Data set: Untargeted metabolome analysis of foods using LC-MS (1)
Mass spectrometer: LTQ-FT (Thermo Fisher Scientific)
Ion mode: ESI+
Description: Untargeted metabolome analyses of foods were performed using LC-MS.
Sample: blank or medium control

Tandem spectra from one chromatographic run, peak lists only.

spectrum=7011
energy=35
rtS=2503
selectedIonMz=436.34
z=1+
      m/z abundance
-------------------
   391.02       100
   418.31         5
   372.38         4
$$$$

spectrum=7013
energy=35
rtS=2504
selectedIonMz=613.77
      m/z abundance
-------------------
   596.08       100
   577.83        70
   509.14        51
   397.29        48
   214.52        18
   392.94        17
   601.82        16
   455.34        16
$$$$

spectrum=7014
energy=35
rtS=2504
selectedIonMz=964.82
      m/z abundance
-------------------
   296.07       100
   671.01        41
   273.36        30
$$$$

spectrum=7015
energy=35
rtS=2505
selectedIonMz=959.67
      m/z abundance
-------------------
   589.39       100
   475.40        37
   812.76        36
   887.58        36
   941.87        25
   888.72         8
$$$$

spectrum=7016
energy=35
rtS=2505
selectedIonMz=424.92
      m/z abundance
-------------------
   407.34       100
   379.32        24
   189.20        23
   415.31        23
   281.10         9
   406.16         9
   327.01         9
   408.63         9
   131.06         8
$$$$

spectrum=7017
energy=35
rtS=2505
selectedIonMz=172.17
      m/z abundance
-------------------
   130.88       100
    98.94        32
   154.00        22
   155.06        21
   112.64         8
   143.71         6
   144.42         5
   125.87         4
$$$$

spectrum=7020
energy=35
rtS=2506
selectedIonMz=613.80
      m/z abundance
-------------------
   595.69       100
   494.68        34
   577.22        34
   219.14        28
   528.13        19
   477.07        18
   584.74        17
   596.71        15
   567.02        15
   411.34        13
$$$$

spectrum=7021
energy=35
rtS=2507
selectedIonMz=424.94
      m/z abundance
-------------------
   406.44       100
   407.34        80
   369.30        25
   404.19        23
   396.68        22
   391.89        22
   351.44        20
   378.28        14
   389.38        14
   284.33        11
$$$$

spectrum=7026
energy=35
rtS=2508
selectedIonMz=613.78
      m/z abundance
-------------------
   518.62       100
   595.66        86
   517.42        43
   566.89        35
   596.61        31
   364.72        20
   371.41        19
   187.21        15
$$$$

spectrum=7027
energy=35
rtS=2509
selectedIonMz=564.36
      m/z abundance
-------------------
   547.48       100
   176.93         8
$$$$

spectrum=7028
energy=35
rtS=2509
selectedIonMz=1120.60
      m/z abundance
-------------------
   789.98       100
   515.02        85
$$$$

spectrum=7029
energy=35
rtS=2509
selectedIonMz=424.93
      m/z abundance
-------------------
   407.41       100
   343.42        55
   392.22        39
   424.97        37
   406.14        27
   149.22        20
   175.02        15
   182.97        12
   395.60        11
   231.28         7
$$$$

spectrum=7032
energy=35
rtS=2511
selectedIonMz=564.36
      m/z abundance
-------------------
   547.30       100
$$$$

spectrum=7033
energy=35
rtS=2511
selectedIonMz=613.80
      m/z abundance
-------------------
   595.33       100
   540.52        43
   577.83        41
   325.28        41
   596.42        38
   476.28        18
   436.81        13
   553.99        13
$$$$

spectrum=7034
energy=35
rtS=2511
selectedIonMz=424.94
      m/z abundance
-------------------
   401.83       100
   352.07        36
   189.11        30
   393.53        27
   233.45        18
   210.94        17
$$$$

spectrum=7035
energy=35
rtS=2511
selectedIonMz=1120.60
      m/z abundance
-------------------
   963.88       100
   989.82        51
   737.36        36
$$$$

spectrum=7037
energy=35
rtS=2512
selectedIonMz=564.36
      m/z abundance
-------------------
   547.26       100
$$$$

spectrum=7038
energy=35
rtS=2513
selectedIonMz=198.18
      m/z abundance
-------------------
   120.93       100
    97.05        73
   179.96        72
    82.76        63
   156.26        43
   181.05        42
   125.03        34
    92.94        30
    70.84        28
    95.10        27
$$$$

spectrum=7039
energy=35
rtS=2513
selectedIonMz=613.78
      m/z abundance
-------------------
   596.61       100
   285.94        51
   595.17        46
   383.34        41
   281.14        40
   599.65        38
   483.31        28
   536.95        26
   329.11        18
   493.25        17
$$$$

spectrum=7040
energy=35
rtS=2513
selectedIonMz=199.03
      m/z abundance
-------------------
   157.98       100
   181.05        28
    82.82        27
    99.91        19
   110.75        14
   111.87        13
    68.99        13
   121.00        12
   106.93        12
   125.02        12
$$$$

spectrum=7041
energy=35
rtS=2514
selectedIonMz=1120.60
      m/z abundance
-------------------
   989.94       100
   686.22        32
$$$$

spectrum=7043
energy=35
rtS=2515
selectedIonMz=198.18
      m/z abundance
-------------------
    96.84       100
   110.98        92
   121.04        81
    83.02        81
    94.92        75
   106.99        70
   114.02        66
   128.04        44
    80.99        44
    70.80        37
$$$$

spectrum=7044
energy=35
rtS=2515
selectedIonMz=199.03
      m/z abundance
-------------------
   181.02       100
   157.99        78
    95.01        37
    71.01        33
    96.99        33
   121.14        26
    92.95        25
   110.82        22
   107.06        20
    82.97        18
$$$$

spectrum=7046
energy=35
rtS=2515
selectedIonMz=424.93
      m/z abundance
-------------------
   407.22       100
   406.17        31
   226.82        29
   335.11        17
   365.21        15
   347.33        14
   381.18        13
   358.70        10
   196.14        10
   277.13         9
$$$$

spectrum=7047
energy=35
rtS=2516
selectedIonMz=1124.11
      m/z abundance
-------------------
   372.34       100
$$$$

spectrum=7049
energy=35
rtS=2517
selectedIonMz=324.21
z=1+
      m/z abundance
-------------------
   268.16       100
$$$$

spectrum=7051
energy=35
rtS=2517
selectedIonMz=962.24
      m/z abundance
-------------------
   583.98       100
   799.83        30
   341.01        22
$$$$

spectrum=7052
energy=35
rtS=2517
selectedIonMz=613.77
      m/z abundance
-------------------
   605.18       100
   596.25        58
   570.75        40
   593.57        33
   385.09        25
   371.62        20
   217.29        19
   358.02        19
   472.86        18
   575.21        17
$$$$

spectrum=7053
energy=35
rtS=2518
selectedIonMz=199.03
      m/z abundance
-------------------
   157.88       100
   181.03        88
    96.99        68
   111.17        45
   163.10        31
   178.35        26
   120.92        24
    99.92        23
    99.03        22
   107.02        18
$$$$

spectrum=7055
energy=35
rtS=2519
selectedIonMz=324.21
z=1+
      m/z abundance
-------------------
   268.19       100
   212.17         5
$$$$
